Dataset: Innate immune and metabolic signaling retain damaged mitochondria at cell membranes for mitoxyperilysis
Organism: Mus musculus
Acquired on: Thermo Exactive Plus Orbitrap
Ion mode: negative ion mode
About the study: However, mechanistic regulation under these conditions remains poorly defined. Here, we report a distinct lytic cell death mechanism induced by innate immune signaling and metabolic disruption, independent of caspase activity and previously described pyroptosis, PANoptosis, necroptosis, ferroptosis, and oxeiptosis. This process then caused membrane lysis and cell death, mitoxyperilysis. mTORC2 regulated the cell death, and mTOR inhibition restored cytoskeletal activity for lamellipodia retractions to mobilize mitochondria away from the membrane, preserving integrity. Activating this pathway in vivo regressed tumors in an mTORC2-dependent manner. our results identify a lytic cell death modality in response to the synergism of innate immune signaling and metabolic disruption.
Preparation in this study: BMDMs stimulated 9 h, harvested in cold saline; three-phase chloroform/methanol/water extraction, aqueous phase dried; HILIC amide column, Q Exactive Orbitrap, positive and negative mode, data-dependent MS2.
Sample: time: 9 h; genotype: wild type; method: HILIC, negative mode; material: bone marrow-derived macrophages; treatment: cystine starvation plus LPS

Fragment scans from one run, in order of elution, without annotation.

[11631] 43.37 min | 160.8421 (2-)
very strong [>50%] | 160.842
weak [<5%] | 145.891 131.199 131.151 125.900 123.902 87.688 84.480 83.040 80.471 68.159 65.775 60.223 59.482

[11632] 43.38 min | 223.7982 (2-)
very strong [>50%] | 125.900 123.902
strong [20-50%] | 223.798
medium [5-20%] | 126.056
weak [<5%] | 239.083 214.463 162.698 137.112

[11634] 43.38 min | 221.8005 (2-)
very strong [>50%] | 123.902
medium [5-20%] | 221.801
weak [<5%] | 179.984

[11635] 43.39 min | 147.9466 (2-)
very strong [>50%] | 103.957
weak [<5%] | 147.947

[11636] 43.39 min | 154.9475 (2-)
very strong [>50%] | 154.948
medium [5-20%] | 59.013
weak [<5%] | 172.958 161.693 139.892 113.487 107.318 96.326 83.855 83.703 64.101 63.294 60.631 54.685 53.895 51.387

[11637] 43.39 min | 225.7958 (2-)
very strong [>50%] | 125.900
strong [20-50%] | 225.796 127.897 123.902
weak [<5%] | 191.878 191.869 147.895 145.321 138.931 129.747 116.614 96.576 89.954 88.525 87.094 69.153 63.384 59.097

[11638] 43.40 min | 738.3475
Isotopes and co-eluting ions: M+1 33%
very strong [>50%] | 59.013
weak [<5%] | 679.928 652.370 601.211 590.873 580.275 555.263 507.462 433.428 421.792 358.734 242.131 238.114 164.823 144.942 89.912 51.998

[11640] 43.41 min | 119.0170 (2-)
very strong [>50%] | 119.017
strong [20-50%] | 76.970
medium [5-20%] | 94.981
weak [<5%] | 137.028 117.001 101.006 73.029 60.975

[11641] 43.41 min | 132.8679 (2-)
very strong [>50%] | 132.868
weak [<5%] | 132.929

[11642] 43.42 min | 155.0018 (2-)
very strong [>50%] | 172.958
strong [20-50%] | 139.892 130.606 120.583 116.304 113.061 103.765 98.491 59.013 57.975
medium [5-20%] | 104.124 103.927 90.072 74.738 74.001 72.737 71.652 64.857

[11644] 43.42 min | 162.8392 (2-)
very strong [>50%] | 162.839
weak [<5%] | 147.893 136.372 119.050 113.785 110.971 103.522 102.443 99.849 83.818 81.137 76.113 66.416 56.608 50.684

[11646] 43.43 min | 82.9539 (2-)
very strong [>50%] | 82.954
medium [5-20%] | 66.959

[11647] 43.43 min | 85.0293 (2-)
very strong [>50%] | 85.029 68.956
medium [5-20%] | 104.452 97.514 91.630 83.036 81.833 81.638 79.804 78.928 78.398 70.903 59.498 57.073 56.706 56.484 54.441

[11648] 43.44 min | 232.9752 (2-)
very strong [>50%] | 214.914 59.013
weak [<5%] | 251.817 199.686 193.003 188.985 182.303 156.444 145.287 144.996 136.030 134.885 112.210 107.769 107.116 97.163 91.467 86.614

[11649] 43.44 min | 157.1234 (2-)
very strong [>50%] | 157.123
strong [20-50%] | 112.922
medium [5-20%] | 57.975
weak [<5%] | 142.891 133.023 113.097 92.238 78.958 77.994 77.508 71.933 67.228 60.401 59.013 58.727 56.700 52.934

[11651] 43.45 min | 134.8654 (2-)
very strong [>50%] | 134.865
weak [<5%] | 135.045

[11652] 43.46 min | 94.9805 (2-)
very strong [>50%] | 94.981 76.970

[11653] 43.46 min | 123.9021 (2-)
very strong [>50%] | 123.902

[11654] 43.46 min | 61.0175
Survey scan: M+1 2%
very strong [>50%] | 61.018
weak [<5%] | 60.993

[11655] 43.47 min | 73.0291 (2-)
very strong [>50%] | 73.029
weak [<5%] | 68.804 68.055 63.867 60.510 59.887 59.013 58.187

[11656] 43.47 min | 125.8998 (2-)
very strong [>50%] | 125.900
weak [<5%] | 91.631

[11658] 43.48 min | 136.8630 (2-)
very strong [>50%] | 136.863
medium [5-20%] | 94.981 92.977 59.013
weak [<5%] | 125.117 119.017 116.964 93.034 91.113 50.394

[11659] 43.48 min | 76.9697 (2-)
very strong [>50%] | 76.970
strong [20-50%] | 94.980
weak [<5%] | 93.202 69.214 66.311 60.979 60.726 59.967 59.965 53.624 51.528

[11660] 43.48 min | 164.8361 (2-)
very strong [>50%] | 164.836
weak [<5%] | 146.350 122.059 121.030 108.662 100.880 98.426 76.908 65.901 62.730 59.232 51.831

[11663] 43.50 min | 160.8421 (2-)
very strong [>50%] | 160.842
weak [<5%] | 145.891 125.900 123.902 118.138 99.090 93.077 77.785 69.640

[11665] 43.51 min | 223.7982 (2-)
very strong [>50%] | 125.900 123.902
strong [20-50%] | 223.798
medium [5-20%] | 126.056
weak [<5%] | 235.474 217.507 215.513 134.865 134.283 107.459 93.554 91.813 84.045 77.068

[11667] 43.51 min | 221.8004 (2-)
very strong [>50%] | 123.902
medium [5-20%] | 221.801
weak [<5%] | 179.984

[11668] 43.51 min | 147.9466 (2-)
very strong [>50%] | 103.957
medium [5-20%] | 147.947
weak [<5%] | 59.013

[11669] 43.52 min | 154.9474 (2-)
very strong [>50%] | 154.947
weak [<5%] | 172.958 139.892 136.936 120.583 96.970 91.631 90.435 89.148 84.239 84.012 78.786 76.857 75.416 67.108 59.013 57.975 53.144

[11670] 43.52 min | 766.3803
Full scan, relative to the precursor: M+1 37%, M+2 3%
very strong [>50%] | 59.013
weak [<5%] | 515.076 499.914 470.274 353.416 319.687 239.736 182.811 150.991

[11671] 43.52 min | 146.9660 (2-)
very strong [>50%] | 61.988
medium [5-20%] | 57.975
weak [<5%] | 163.957 150.248 131.493 130.416 119.440 103.957 94.487 75.182 70.606 62.341 57.475 56.190 56.055

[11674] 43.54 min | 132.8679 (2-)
very strong [>50%] | 132.868
weak [<5%] | 132.929

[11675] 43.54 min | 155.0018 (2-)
very strong [>50%] | 172.958 141.261 139.892 111.082 106.966 57.975
strong [20-50%] | 174.863 130.774 103.742 97.295 86.000 85.073 66.744 58.634 55.422 54.628 51.052 50.534

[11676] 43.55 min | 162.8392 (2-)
very strong [>50%] | 162.839
weak [<5%] | 178.999 158.336 153.618 148.253 147.893 147.737 146.153 127.897 119.050 111.825 100.567 93.336 89.403 81.296 81.031 67.795 62.008

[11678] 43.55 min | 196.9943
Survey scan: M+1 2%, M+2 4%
very strong [>50%] | 178.984
medium [5-20%] | 196.994 154.947 126.056
weak [<5%] | 76.970

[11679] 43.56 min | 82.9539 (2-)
very strong [>50%] | 82.954
medium [5-20%] | 66.959

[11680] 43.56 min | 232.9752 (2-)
very strong [>50%] | 214.914 59.013
weak [<5%] | 250.969 250.141 196.405 188.985 143.082 134.866 126.740 103.863 100.326 96.722 95.189 94.441 81.492 79.890 66.195 55.088

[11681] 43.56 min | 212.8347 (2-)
very strong [>50%] | 114.936
strong [20-50%] | 123.902
medium [5-20%] | 212.835
weak [<5%] | 168.168 158.672 137.228 129.831 124.798 110.222 107.688 98.851 98.188 92.859 73.060 62.076 61.911 54.419 50.535

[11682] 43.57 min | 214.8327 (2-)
very strong [>50%] | 116.935 114.936
strong [20-50%] | 125.900
medium [5-20%] | 214.833 123.902 122.894
weak [<5%] | 230.640 192.936 189.065 176.199 165.861 164.945 140.925 126.056 120.587 88.885 59.013 56.492

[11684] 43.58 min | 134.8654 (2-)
very strong [>50%] | 134.865
weak [<5%] | 135.045

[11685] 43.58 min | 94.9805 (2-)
very strong [>50%] | 94.981 76.970

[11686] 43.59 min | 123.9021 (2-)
very strong [>50%] | 123.902

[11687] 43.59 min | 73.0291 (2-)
very strong [>50%] | 73.029
weak [<5%] | 84.088 78.645 74.693 66.172 58.770 58.539 54.551 50.218

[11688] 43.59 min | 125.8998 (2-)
very strong [>50%] | 125.900
weak [<5%] | 126.056 125.929

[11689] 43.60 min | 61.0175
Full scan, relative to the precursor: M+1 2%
very strong [>50%] | 61.018
weak [<5%] | 60.993

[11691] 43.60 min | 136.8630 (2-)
very strong [>50%] | 136.863
medium [5-20%] | 94.980 92.977 59.013
weak [<5%] | 145.876 142.703 119.017 117.473 99.560 96.250 93.035 91.204 89.250 80.313 79.782 76.970 74.375 62.005

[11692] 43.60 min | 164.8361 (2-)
very strong [>50%] | 164.836
medium [5-20%] | 149.010
weak [<5%] | 142.428 137.704 134.271 124.819 121.029 119.306 119.301 113.846 113.613 111.409 110.400 109.427 106.116 101.440 98.938 91.390

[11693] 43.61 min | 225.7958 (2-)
very strong [>50%] | 125.900
strong [20-50%] | 225.796 127.897 123.902
weak [<5%] | 229.943 181.712 168.935 160.672 154.401 152.262 131.065 112.363 99.952 92.031 70.907 69.643 65.408 55.931

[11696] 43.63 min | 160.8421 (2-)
very strong [>50%] | 160.842
weak [<5%] | 174.750 166.962 163.249 145.891 125.900 115.377 111.338 102.926 88.172 81.107 79.046 76.488 64.033 55.500

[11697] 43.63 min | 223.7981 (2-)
very strong [>50%] | 125.900 123.902
strong [20-50%] | 223.798
medium [5-20%] | 126.056
weak [<5%] | 221.669 187.484 183.586 181.402 166.171 122.200

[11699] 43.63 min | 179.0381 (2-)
very strong [>50%] | 181.047 177.308 174.816 128.256 121.029 107.486 106.697 102.859 95.993 94.722 87.585 86.413 79.573 71.154 57.975 57.721 57.027 55.238

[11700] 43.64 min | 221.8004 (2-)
very strong [>50%] | 123.902
medium [5-20%] | 221.801
weak [<5%] | 180.151 179.983 132.868

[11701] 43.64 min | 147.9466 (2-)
very strong [>50%] | 103.957
weak [<5%] | 147.947 59.013

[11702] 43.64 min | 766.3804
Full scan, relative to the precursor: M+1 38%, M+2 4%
very strong [>50%] | 59.013
weak [<5%] | 623.976 411.873 246.146

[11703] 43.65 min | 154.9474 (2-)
very strong [>50%] | 154.947
weak [<5%] | 172.958 142.412 139.892 120.972 84.548 81.922 78.223 75.121 63.278 61.771 61.033 57.975 51.704 51.552 51.218 51.035

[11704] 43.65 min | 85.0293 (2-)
very strong [>50%] | 85.029 68.956
medium [5-20%] | 88.612 67.619 66.422 57.012 56.297 54.449 53.626 51.611 51.374 50.794

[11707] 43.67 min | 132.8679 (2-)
very strong [>50%] | 132.868
weak [<5%] | 132.929

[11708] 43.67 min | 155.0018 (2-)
very strong [>50%] | 172.958
strong [20-50%] | 152.855 139.892 100.620 59.013 57.975
medium [5-20%] | 172.287 112.915 87.552 82.138 79.571 61.594

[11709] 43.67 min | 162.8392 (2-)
very strong [>50%] | 162.839
weak [<5%] | 166.852 147.893 144.840 119.050 115.758 109.567 104.510 102.902 100.063 94.230 62.668 59.078 57.239

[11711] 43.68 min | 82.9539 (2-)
very strong [>50%] | 82.954
medium [5-20%] | 66.959

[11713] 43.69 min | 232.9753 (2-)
very strong [>50%] | 59.013
strong [20-50%] | 214.914
weak [<5%] | 247.919 223.451 218.135 209.376 188.985 156.107 153.014 138.753 132.868 100.620 97.536 90.032 82.922 75.102 66.798 65.352

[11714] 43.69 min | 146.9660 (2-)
very strong [>50%] | 61.988
medium [5-20%] | 57.975
weak [<5%] | 151.752 114.806 114.264 102.081 100.821 97.619 96.956 95.934 81.660 66.980 54.982 54.515

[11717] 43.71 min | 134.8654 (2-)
very strong [>50%] | 134.865
weak [<5%] | 135.045

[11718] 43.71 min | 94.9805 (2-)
very strong [>50%] | 94.981 76.970

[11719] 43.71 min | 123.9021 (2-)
very strong [>50%] | 123.902
weak [<5%] | 124.040 124.007

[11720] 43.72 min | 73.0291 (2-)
very strong [>50%] | 73.029
weak [<5%] | 83.019 67.468 63.066 62.954 62.196 59.393 52.829 52.789 52.629 50.038

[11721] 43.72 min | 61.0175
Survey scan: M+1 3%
very strong [>50%] | 61.018
weak [<5%] | 60.993

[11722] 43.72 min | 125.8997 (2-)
very strong [>50%] | 125.900
weak [<5%] | 95.155 91.634 65.459

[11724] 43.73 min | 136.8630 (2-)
very strong [>50%] | 136.863
medium [5-20%] | 94.981 92.977 59.013
weak [<5%] | 158.159 126.198 122.324 120.481 93.632 93.035 84.315 77.785 76.970 70.903 70.817 66.082 60.907 56.309

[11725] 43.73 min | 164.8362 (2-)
very strong [>50%] | 164.836
weak [<5%] | 163.109 159.685 149.009 147.697 121.029 93.682 84.278 80.200 69.564 59.935 55.903 53.442 53.163 52.574

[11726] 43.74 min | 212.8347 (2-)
very strong [>50%] | 114.936
strong [20-50%] | 123.902
medium [5-20%] | 212.835
weak [<5%] | 222.903 184.625 177.911 173.696 170.277 119.953 117.937 108.089 94.059 90.500 85.276 83.905 78.968 69.034 60.072

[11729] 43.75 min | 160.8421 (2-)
very strong [>50%] | 160.842
weak [<5%] | 145.891 125.900 123.902 116.918 54.240

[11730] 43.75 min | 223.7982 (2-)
very strong [>50%] | 125.900 123.902
strong [20-50%] | 223.798
medium [5-20%] | 126.056
weak [<5%] | 236.894 229.053 211.973 163.358 140.037

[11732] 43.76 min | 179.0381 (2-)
very strong [>50%] | 183.070 131.429 97.383 97.209 93.435 80.080 70.132 67.595 55.113 54.960 51.542
